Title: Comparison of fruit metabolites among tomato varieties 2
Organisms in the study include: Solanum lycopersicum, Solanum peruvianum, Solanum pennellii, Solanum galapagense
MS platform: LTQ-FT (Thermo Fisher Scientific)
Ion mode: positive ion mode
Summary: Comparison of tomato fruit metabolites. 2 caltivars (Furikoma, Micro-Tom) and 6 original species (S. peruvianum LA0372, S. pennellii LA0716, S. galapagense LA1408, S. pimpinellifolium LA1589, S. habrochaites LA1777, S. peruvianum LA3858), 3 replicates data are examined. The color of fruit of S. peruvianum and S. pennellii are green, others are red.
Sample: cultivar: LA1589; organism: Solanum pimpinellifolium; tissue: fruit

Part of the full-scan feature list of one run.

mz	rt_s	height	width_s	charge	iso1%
451.124	1245	6.9e5	9	1	20
769.185	1245	3.0e5	9	1	30
235.181	1247	3.5e5	25	1	14
380.033	1249	1.1e5	60	-	-
446.181	1250	3.0e5	7	1	20
435.129	1252	2.8e5	9	1	19
581.152	1252	1.4e5	7	1	32
476.192	1257	2.0e5	8	1	16
841.352	1258	1.3e6	13	1	43
762.210	1260	1.0e5	6	-	-
702.189	1263	1.2e5	6	-	-
909.369	1263	1.0e5	6	2	85
909.619	1263	1.0e5	6	-	-
595.176	1265	2.2e5	8	1	23
595.166	1266	3.9e6	8	1	28
595.156	1266	6.0e5	8	1	25
1189.339	1266	9.8e4	7	-	-
831.232	1272	1.2e5	7	-	-
511.313	1272	1.1e5	9	-	-
1046.557	1275	1.5e5	7	-	-
1024.409	1275	1.0e5	7	-	-
506.203	1277	1.6e5	9	1	22
235.181	1279	3.4e5	35	1	14
378.036	1281	3.8e5	148	1	14
411.114	1283	2.8e5	10	-	-
1345.636	1283	9.8e4	8	-	-
683.184	1285	1.3e5	8	1	30
951.483	1287	3.0e5	8	1	48
1329.643	1287	1.3e5	10	1	70
1197.595	1289	1.2e5	10	1	55
380.033	1289	1.1e5	64	-	-
567.172	1291	4.1e5	10	1	22
204.105	1293	2.2e5	7	1	14
597.182	1293	1.0e5	7	-	-
245.132	1295	1.7e5	5	1	9
204.105	1296	3.5e5	7	1	8
695.294	1298	2.1e5	9	1	32
245.132	1298	1.3e5	7	1	12
841.351	1300	6.5e5	8	1	45
581.188	1302	1.3e5	7	-	-
